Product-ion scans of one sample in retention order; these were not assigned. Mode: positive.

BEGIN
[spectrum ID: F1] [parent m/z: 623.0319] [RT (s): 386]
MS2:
269.9377   5
287.9490   5
289.9432   7
331.9535   15
351.9576   8
393.9703   24
413.9774   17
415.9721   16
455.9874   24
457.9853   7
475.9948   28
477.9887   38
478.9880   5
540.0054   100
541.0096   13
558.0160   37
559.0209   6
623.0322   97
END

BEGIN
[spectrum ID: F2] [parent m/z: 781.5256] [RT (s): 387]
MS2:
181.1306   5
184.0714   96
227.1190   5
577.5207   6
593.3480   5
781.5289   100
END

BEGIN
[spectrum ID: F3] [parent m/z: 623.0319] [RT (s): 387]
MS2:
289.9420   9
290.9248   5
331.9533   12
351.9583   7
353.9570   5
393.9704   24
395.9636   6
413.9753   17
415.9729   14
455.9883   24
457.9828   6
475.9932   23
477.9893   39
478.9884   6
540.0054   100
541.0095   12
558.0157   31
623.0317   89
END

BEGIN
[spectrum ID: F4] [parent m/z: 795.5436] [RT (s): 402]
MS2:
104.1067   3
133.0883   3
134.0882   3
184.0773   13
540.0044   3
602.0294   3
713.9532   2
729.9426   3
795.5433   100
END

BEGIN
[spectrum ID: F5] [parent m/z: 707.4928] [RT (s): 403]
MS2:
133.0888   2
134.0883   1
164.9303   1
165.1321   1
184.0772   3
300.0727   1
412.1966   1
505.3115   1
622.0326   1
644.0181   1
645.0101   1
707.4910   100
END

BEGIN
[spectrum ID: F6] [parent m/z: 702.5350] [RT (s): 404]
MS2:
133.0855   100
134.0916   11
135.1047   5
140.9588   5
175.0929   6
177.1113   55
184.0749   38
195.1222   5
203.1285   5
221.1417   29
240.1529   7
265.1670   8
441.2622   5
503.3016   40
504.3093   14
644.0235   16
702.5308   12
END

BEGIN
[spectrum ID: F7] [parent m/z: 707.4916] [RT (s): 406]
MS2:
178.1167   3
184.0752   11
185.0836   2
320.0805   2
328.2512   2
349.7912   2
360.8853   2
631.1100   2
644.0151   3
645.0115   4
707.4913   100
END

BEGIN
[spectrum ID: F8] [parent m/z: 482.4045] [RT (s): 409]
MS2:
107.0414   5
133.0857   100
151.1016   8
177.1110   35
178.1157   16
195.1245   20
196.1258   6
239.1501   32
283.1741   67
284.1778   10
285.1802   6
355.2821   10
356.2836   6
END

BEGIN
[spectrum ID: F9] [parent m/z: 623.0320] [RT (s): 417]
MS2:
287.9485   4
289.9441   6
291.9382   4
331.9529   10
351.9594   8
353.9546   4
373.9651   4
393.9719   18
413.9776   13
415.9731   12
455.9865   17
457.9821   6
475.9933   20
477.9890   36
540.0062   97
541.0074   10
558.0171   30
623.0322   100
END

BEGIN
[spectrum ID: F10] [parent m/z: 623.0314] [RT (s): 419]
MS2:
289.9431   7
290.9275   5
331.9544   12
333.9488   4
351.9619   9
373.9637   4
393.9701   22
413.9768   11
415.9709   13
455.9862   20
457.9830   6
475.9945   22
477.9903   36
540.0063   100
541.0109   10
558.0180   32
559.0219   5
623.0329   93
END

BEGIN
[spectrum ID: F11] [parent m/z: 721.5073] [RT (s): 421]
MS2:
177.1074   1
184.0650   1
194.1183   1
270.9529   1
312.0468   1
331.2218   2
487.1313   1
721.5067   100
END

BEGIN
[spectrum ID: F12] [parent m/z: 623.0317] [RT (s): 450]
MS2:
269.9379   5
289.9432   6
331.9533   14
333.9486   5
351.9583   8
353.9557   5
393.9705   23
413.9761   15
415.9721   14
455.9875   19
457.9828   7
475.9937   23
477.9911   35
478.9880   5
540.0067   100
541.0089   11
558.0165   33
623.0328   90
END

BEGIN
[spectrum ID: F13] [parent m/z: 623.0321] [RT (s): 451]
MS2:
269.9382   6
287.9476   5
289.9434   7
331.9535   10
351.9601   10
353.9554   5
393.9701   24
413.9757   12
415.9730   16
455.9874   21
457.9830   7
475.9927   22
477.9897   39
478.9896   5
540.0058   100
541.0065   11
558.0170   31
623.0318   100
END

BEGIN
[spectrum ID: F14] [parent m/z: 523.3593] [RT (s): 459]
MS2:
189.1115   4
203.0370   5
295.2629   5
521.3564   6
523.3583   100
END

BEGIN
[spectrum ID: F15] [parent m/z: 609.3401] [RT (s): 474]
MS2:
137.1306   5
139.0738   4
152.1230   6
184.0751   6
219.9611   5
242.1435   5
248.1723   5
283.2636   4
313.2760   7
607.4502   4
609.3404   100
END

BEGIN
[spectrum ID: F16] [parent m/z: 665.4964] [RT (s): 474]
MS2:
123.0422   8
285.2401   5
311.2900   16
349.1076   7
353.2300   17
662.4695   7
663.4771   11
665.4949   100
END

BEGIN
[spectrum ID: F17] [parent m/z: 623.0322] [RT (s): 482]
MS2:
269.9396   4
289.9425   7
291.9384   5
331.9527   12
351.9610   7
353.9571   6
393.9702   22
413.9761   13
415.9711   13
455.9863   18
457.9863   6
475.9944   22
477.9905   34
478.9908   4
540.0056   97
541.0078   12
558.0157   29
623.0315   100
END

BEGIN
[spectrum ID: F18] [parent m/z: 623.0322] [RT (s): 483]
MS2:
289.9431   5
290.9276   5
329.9571   5
331.9539   12
351.9631   9
353.9532   5
373.9644   5
393.9705   22
413.9781   12
415.9743   12
455.9876   20
457.9803   6
475.9945   23
477.9886   35
540.0055   94
541.0085   13
558.0172   32
623.0323   100
END

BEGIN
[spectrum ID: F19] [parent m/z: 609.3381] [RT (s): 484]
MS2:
109.1022   5
165.1241   4
223.0579   4
285.0039   8
289.0991   5
299.0574   6
355.0652   8
356.0706   5
359.0387   6
607.4174   5
609.3387   100
END

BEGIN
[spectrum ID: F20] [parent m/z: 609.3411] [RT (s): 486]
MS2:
95.0863   5
162.9100   5
163.0748   5
254.2569   6
276.1994   5
283.2553   6
284.8341   6
286.0075   6
355.0662   15
609.3405   100
END

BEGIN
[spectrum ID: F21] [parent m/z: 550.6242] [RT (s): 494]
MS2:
95.0877   5
133.0844   5
282.2784   7
529.4742   5
548.3894   5
550.6281   100
END

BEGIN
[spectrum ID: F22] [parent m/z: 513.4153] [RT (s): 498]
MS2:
95.0544   5
117.0922   5
209.1465   4
256.2642   12
283.2616   14
311.3027   5
481.2991   4
513.4152   100
END

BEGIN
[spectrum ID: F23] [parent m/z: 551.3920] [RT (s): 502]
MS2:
95.0872   9
103.0757   6
239.1242   25
280.2612   13
281.2932   18
282.2809   45
283.2802   10
295.1552   9
295.2752   10
296.2633   29
297.2553   9
297.2890   7
298.3452   10
299.3070   7
309.1787   6
313.2813   22
549.4186   7
551.3912   100
END

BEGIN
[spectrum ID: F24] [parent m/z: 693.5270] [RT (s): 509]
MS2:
163.1112   5
184.0698   7
211.2029   4
313.2654   6
371.8378   4
381.2591   13
382.2672   6
437.2856   7
593.4460   4
689.5170   5
691.4907   10
693.5290   100
END

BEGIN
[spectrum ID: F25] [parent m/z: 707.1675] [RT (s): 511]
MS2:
184.0742   22
223.0597   19
225.0491   8
227.0423   6
297.0852   5
299.0637   15
300.0624   10
301.0585   10
355.0683   9
356.0671   11
357.0641   11
358.0699   7
359.0283   10
360.0202   6
361.0309   8
373.1031   10
704.5062   5
707.1703   100
END

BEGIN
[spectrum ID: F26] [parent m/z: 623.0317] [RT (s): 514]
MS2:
289.9424   9
291.9372   4
331.9525   11
351.9581   9
353.9603   4
373.9612   5
393.9718   24
413.9762   14
415.9728   15
455.9880   19
457.9798   5
475.9930   24
477.9891   41
478.9869   5
540.0062   100
541.0098   12
558.0157   29
623.0322   98
END

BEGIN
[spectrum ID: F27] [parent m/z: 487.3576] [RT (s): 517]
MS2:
161.0709   4
183.0821   9
194.0907   4
233.0336   4
249.1228   5
259.1093   9
277.1223   100
278.1263   35
279.1313   11
319.1687   26
320.1707   16
487.3580   12
END

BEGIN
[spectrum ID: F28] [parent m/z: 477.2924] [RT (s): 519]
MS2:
101.0425   5
105.0698   6
148.1230   5
196.1664   4
253.0431   100
254.0451   14
271.0538   21
272.0507   5
309.0753   5
309.1060   64
310.1096   6
327.1225   6
328.1219   4
365.1679   19
366.1723   8
END

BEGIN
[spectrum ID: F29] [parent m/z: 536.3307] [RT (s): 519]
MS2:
147.1183   7
192.0925   4
251.0457   6
253.0428   81
254.0492   12
271.0543   9
282.2794   100
283.2816   10
299.3035   12
309.1065   91
310.1127   11
327.1251   5
336.3594   4
365.1685   62
366.1674   9
421.2326   10
426.2752   4
426.8015   4
END

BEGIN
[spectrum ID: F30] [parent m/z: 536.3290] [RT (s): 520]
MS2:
239.1513   4
253.0417   19
281.2953   13
282.2786   100
283.2857   7
285.2975   6
299.3004   12
300.3134   4
309.0989   7
318.8018   5
365.1662   23
366.1773   5
END

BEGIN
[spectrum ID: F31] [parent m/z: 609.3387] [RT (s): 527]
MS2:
99.0852   5
105.0388   5
141.1254   4
204.0266   4
283.2605   6
337.2691   5
339.2702   5
605.4868   5
606.4821   22
607.3069   5
607.4834   14
609.3396   100
END

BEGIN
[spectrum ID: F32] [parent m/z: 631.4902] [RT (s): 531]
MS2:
151.1128   8
231.1700   5
269.0913   5
277.2119   6
284.1473   5
311.2558   5
321.2401   6
349.2270   10
453.3754   5
629.4317   6
629.4642   7
631.4896   100
END

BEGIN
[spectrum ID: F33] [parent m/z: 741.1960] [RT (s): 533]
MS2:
149.0428   7
167.0573   33
168.0554   9
225.0426   8
239.0968   23
240.0992   6
281.0519   11
285.0104   6
299.0621   100
300.0612   18
301.0610   17
344.9773   10
355.0693   13
359.0276   34
360.0256   16
361.0286   6
415.0367   13
429.0958   5
END

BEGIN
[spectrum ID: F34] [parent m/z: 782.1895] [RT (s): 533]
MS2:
146.9843   10
167.0599   5
184.0735   100
185.0749   6
223.0604   3
239.0968   3
299.0722   4
356.0699   7
358.0696   3
359.0339   3
361.0275   7
362.0286   7
375.0841   3
449.1237   3
599.5056   3
613.3630   3
721.5076   3
782.1907   25
END

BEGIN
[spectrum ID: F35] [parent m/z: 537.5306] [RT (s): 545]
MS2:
134.1052   3
253.0373   4
254.2498   3
256.2726   3
271.0538   3
281.2980   17
282.2376   3
282.2796   100
283.2868   9
299.3095   11
311.2871   4
341.2094   3
363.1803   4
365.1696   3
END

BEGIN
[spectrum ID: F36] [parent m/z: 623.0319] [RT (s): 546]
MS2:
287.9465   5
289.9430   6
331.9540   11
351.9616   9
353.9551   6
393.9720   19
395.9679   5
413.9762   14
415.9725   13
455.9878   20
457.9838   7
475.9946   24
477.9894   42
540.0069   100
541.0108   13
558.0169   34
559.0191   5
623.0325   97
END

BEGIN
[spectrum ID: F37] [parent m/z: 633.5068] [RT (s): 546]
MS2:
112.0878   4
121.0999   4
123.1159   4
135.1194   4
161.1331   5
173.1271   4
191.1384   4
221.1541   4
247.2080   5
277.2177   9
279.0785   4
321.2373   9
377.2603   5
631.4965   12
631.5459   7
633.5037   100
END

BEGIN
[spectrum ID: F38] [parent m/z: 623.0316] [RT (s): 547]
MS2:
287.9465   5
289.9434   6
290.9285   5
331.9547   11
333.9500   5
351.9596   7
373.9642   5
393.9709   22
413.9771   13
415.9724   14
455.9872   19
457.9843   6
475.9944   23
477.9901   41
540.0058   98
541.0083   10
558.0156   33
623.0329   100
END

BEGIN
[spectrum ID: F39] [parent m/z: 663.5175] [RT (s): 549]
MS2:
107.0877   3
153.0869   2
192.9860   2
195.1100   2
198.0552   3
311.2874   4
321.2405   3
351.2491   16
352.2521   2
407.2787   2
495.2673   5
551.3474   6
607.3909   3
659.5400   2
660.5231   21
661.4670   3
661.5256   7
663.5170   100
END

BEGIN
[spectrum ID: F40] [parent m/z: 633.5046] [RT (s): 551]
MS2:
111.0452   4
111.1206   4
188.0923   4
191.1416   7
223.0601   5
250.2686   4
279.2294   5
313.2787   5
319.2290   13
321.2393   9
322.2483   7
327.3058   5
337.2756   4
355.3108   4
375.2479   5
631.4329   11
631.4935   100
633.5065   67
END

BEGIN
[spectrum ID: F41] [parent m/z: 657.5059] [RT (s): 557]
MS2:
107.0896   4
109.1050   5
123.0831   5
183.1387   4
255.2502   4
313.2709   6
319.2214   26
327.2913   7
339.2961   6
341.2985   4
375.2533   8
423.1572   4
453.3532   6
467.3736   6
657.5038   100
END

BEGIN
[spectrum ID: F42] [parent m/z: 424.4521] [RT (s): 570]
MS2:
162.9866   5
179.0990   4
200.1998   11
228.2309   9
254.2486   4
256.2677   9
310.3075   4
424.4510   100
END

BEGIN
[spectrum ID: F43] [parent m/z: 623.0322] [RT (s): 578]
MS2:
125.9926   5
289.9433   6
331.9545   13
351.9593   10
373.9629   6
393.9710   22
413.9769   14
415.9714   13
455.9870   23
457.9832   7
475.9945   21
477.9899   43
478.9902   5
540.0068   100
541.0085   12
558.0162   37
559.0203   6
623.0317   95
END

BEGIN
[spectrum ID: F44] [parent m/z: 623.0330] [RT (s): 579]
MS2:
287.9476   5
289.9424   7
291.9402   4
329.9592   4
331.9537   13
351.9595   9
373.9627   5
393.9720   24
413.9769   16
415.9727   13
455.9875   18
457.9832   6
475.9948   23
477.9900   41
540.0065   100
541.0098   11
558.0164   34
623.0325   91
END

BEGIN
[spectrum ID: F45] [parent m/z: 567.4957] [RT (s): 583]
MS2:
115.0699   4
149.1004   4
281.2951   5
282.2785   59
283.2804   11
284.2918   4
299.3081   10
309.3195   7
310.3083   42
311.3105   8
312.2834   5
312.3150   4
327.3381   10
565.6059   4
567.4950   100
END

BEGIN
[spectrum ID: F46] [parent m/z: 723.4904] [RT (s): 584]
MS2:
383.1382   3
439.2030   19
440.2124   5
495.2646   86
496.2665   36
497.2694   5
551.3285   100
552.3311   38
553.3348   7
554.3334   2
607.3892   85
608.3948   37
609.4053   8
663.4515   42
664.4564   23
665.4587   3
685.4359   62
686.4380   17
END

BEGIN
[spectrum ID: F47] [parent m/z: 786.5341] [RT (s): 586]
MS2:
123.0937   3
124.0873   100
125.0816   12
184.0727   8
439.2030   5
495.2662   36
496.2676   13
551.3275   37
552.3323   17
553.3323   3
607.3923   38
608.3954   15
663.4518   22
664.4585   12
END

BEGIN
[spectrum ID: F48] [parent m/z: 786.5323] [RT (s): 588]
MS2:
124.0872   100
125.0820   33
126.0881   2
184.0731   26
439.2064   8
495.2664   35
496.2681   12
497.2683   4
551.3292   51
552.3364   15
553.3389   4
607.3895   32
608.3884   11
609.4179   2
663.4553   16
664.4607   11
END

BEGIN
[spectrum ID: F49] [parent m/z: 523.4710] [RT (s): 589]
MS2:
109.1017   5
110.1134   3
123.1168   3
126.0670   3
466.2366   4
523.4692   100
END

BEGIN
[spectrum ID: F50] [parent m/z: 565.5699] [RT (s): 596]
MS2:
139.1133   6
185.9647   6
229.0126   6
279.2768   5
281.2892   13
282.2787   100
283.2762   20
284.2897   6
299.3036   11
308.2880   12
309.3275   12
310.3116   60
311.3143   19
325.2703   6
327.3386   13
337.1457   5
563.3832   11
565.5712   6
END

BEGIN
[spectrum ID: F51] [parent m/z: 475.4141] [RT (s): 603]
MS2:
107.0497   100
108.0496   8
149.0585   50
150.0618   6
163.1108   40
205.1207   8
206.1257   2
473.3411   4
END

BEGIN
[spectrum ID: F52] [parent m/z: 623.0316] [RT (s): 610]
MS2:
289.9456   6
329.9564   4
331.9528   10
333.9514   4
351.9594   7
353.9574   6
393.9715   20
395.9653   5
413.9767   15
415.9723   13
455.9865   25
457.9850   7
475.9931   21
477.9900   35
540.0066   100
541.0071   10
558.0176   30
623.0320   86
END

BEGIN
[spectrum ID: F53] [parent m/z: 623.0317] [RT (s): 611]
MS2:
289.9427   8
331.9542   13
351.9590   10
353.9605   6
393.9713   25
395.9646   6
413.9784   17
415.9722   15
455.9879   20
457.9809   7
475.9940   23
477.9885   36
478.9968   5
540.0058   100
541.0068   11
558.0186   34
559.0208   5
623.0324   91
END

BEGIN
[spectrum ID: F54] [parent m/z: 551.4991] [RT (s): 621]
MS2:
131.0067   4
137.0527   4
212.2382   4
253.9952   4
282.2820   4
296.2329   4
298.3453   5
409.1818   4
551.4998   100
END

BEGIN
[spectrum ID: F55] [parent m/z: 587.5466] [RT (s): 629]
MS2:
132.9861   5
147.0072   6
209.0257   6
228.1888   7
254.9911   7
397.2126   6
558.0197   9
585.5184   12
585.5651   6
587.5549   100
END

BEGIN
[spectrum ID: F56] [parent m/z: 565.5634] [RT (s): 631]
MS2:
133.0942   6
133.9758   7
182.0579   6
209.0051   6
267.1060   6
281.2930   10
282.2817   83
283.2757   19
299.3068   19
309.3303   7
310.3109   100
311.3121   11
327.3389   11
563.3795   10
565.5713   8
END

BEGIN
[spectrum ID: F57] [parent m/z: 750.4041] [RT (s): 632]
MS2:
709.3798   100
710.3853   45
711.3803   50
712.3824   16
END

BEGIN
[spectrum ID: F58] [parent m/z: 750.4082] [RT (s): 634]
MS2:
693.3442   3
709.3799   100
710.3823   47
711.3792   60
712.3834   17
713.3867   2
750.4124   3
END

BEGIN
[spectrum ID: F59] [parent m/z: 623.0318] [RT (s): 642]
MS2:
247.9343   6
311.9478   6
331.9531   11
333.9511   6
349.9635   6
351.9619   7
393.9694   34
395.9700   6
413.9751   15
415.9681   16
455.9862   20
475.9947   27
477.9881   40
478.9935   6
540.0070   94
541.0092   16
558.0169   39
623.0320   100
END

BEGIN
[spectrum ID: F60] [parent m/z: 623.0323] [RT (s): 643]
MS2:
269.9344   9
311.9489   7
331.9552   13
333.9474   8
351.9566   11
391.9774   7
393.9712   29
413.9781   15
415.9746   14
455.9859   16
457.9786   7
475.9958   31
477.9901   42
478.9957   8
540.0067   86
541.0120   21
558.0201   28
623.0330   100
END

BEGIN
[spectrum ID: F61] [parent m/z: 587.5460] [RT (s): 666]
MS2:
118.9704   6
133.9775   14
149.0622   6
205.0465   6
587.5455   100
END

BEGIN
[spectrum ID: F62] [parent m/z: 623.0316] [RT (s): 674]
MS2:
269.9339   10
287.9474   7
329.9574   10
331.9510   12
351.9633   8
393.9716   24
394.9679   12
413.9775   14
415.9725   17
455.9863   19
457.9846   14
475.9979   39
477.9921   56
540.0081   100
541.0139   18
558.0197   35
621.4111   8
623.0300   96
END

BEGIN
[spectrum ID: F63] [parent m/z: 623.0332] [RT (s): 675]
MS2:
291.9407   8
331.9538   12
354.9388   9
371.9726   8
373.9627   9
393.9722   28
395.9705   13
413.9829   19
415.9726   22
455.9880   15
457.9843   10
475.9921   22
477.9932   46
540.0062   93
541.0051   10
558.0152   34
621.4359   11
623.0306   100
END

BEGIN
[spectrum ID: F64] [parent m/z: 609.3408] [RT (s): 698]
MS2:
227.1192   5
329.2453   5
609.3395   100
END

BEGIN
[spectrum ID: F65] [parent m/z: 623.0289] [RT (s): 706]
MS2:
115.9654   10
269.9335   10
331.9515   15
351.9645   11
393.9687   42
395.9653   12
411.9790   11
413.9725   23
415.9766   23
455.9869   28
457.9863   11
475.9904   22
477.9866   38
540.0084   91
541.0208   15
558.0174   36
621.4203   18
623.0349   100
END

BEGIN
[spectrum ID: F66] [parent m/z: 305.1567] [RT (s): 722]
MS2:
212.2382   12
303.1389   6
303.1751   5
305.1581   100
END

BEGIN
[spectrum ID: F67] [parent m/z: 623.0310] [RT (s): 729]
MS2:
204.9744   8
291.9398   9
329.9572   7
331.9530   14
351.9635   7
353.9557   15
393.9713   18
395.9655   6
413.9793   12
415.9721   20
455.9884   19
475.9928   19
477.9879   38
478.9882   8
540.0067   79
541.0087   8
558.0155   25
623.0314   100
END

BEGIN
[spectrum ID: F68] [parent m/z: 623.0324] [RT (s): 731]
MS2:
226.9526   12
289.9417   8
329.9599   7
331.9522   14
351.9580   10
352.9468   7
371.9698   9
393.9691   26
413.9786   16
415.9779   11
455.9864   14
457.9923   8
475.9929   22
477.9895   43
540.0049   94
541.0016   10
558.0144   21
623.0316   100
END

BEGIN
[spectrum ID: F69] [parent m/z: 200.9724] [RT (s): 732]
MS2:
97.0220   4
114.9469   4
122.0883   4
123.0375   6
132.9654   4
133.0741   10
153.0432   8
153.0831   5
158.0577   4
169.0430   5
169.0784   22
170.0872   8
177.9588   4
181.1156   100
182.1146   27
183.1194   7
185.0848   4
199.1071   5
END

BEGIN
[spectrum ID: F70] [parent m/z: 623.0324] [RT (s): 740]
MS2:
248.9804   5
287.9447   6
289.9431   8
290.9255   5
331.9528   10
351.9619   7
393.9702   19
413.9776   14
415.9740   10
455.9856   21
457.9819   5
475.9921   22
477.9894   32
540.0059   94
541.0069   10
558.0173   30
559.0156   5
623.0317   100
END

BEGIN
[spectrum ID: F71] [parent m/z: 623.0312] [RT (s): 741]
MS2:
287.9459   5
289.9435   7
291.9387   4
331.9539   12
351.9594   8
353.9557   6
373.9671   5
393.9697   21
413.9766   15
415.9711   13
455.9880   23
457.9804   6
475.9924   25
477.9887   40
540.0060   98
541.0079   13
558.0156   32
623.0317   100
END

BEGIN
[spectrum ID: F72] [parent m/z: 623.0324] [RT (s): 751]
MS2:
289.9434   5
291.9399   4
331.9534   9
351.9598   7
353.9569   4
373.9633   4
393.9710   21
395.9669   5
413.9764   13
415.9731   11
455.9870   17
457.9838   6
475.9925   21
477.9893   37
540.0063   96
541.0090   12
558.0168   31
623.0327   100
END

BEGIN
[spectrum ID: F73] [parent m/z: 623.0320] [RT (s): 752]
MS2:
269.9380   5
287.9464   4
289.9431   6
290.9276   4
331.9532   10
351.9602   8
353.9557   5
393.9697   23
413.9771   15
415.9739   13
455.9875   21
457.9817   6
475.9930   23
477.9889   38
540.0056   100
541.0071   11
558.0161   34
623.0320   98
END

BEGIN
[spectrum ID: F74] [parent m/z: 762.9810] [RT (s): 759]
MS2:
415.9810   8
520.0069   9
540.0242   22
602.0268   79
603.0239   18
622.0228   11
675.9654   9
677.9636   75
678.9764   10
693.9564   9
695.9728   100
696.9854   14
706.0132   8
720.9577   10
721.9539   47
722.9464   13
739.8921   10
739.9661   57
END

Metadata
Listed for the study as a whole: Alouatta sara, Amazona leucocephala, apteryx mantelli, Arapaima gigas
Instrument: maXis
Extract: methanol (100%)
Material: gall bladder
Method: positive ESI, C18, maXis qTOF
Order: gymnophiona
Data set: BileAcid - AnimalExtracts 88 positive
Repository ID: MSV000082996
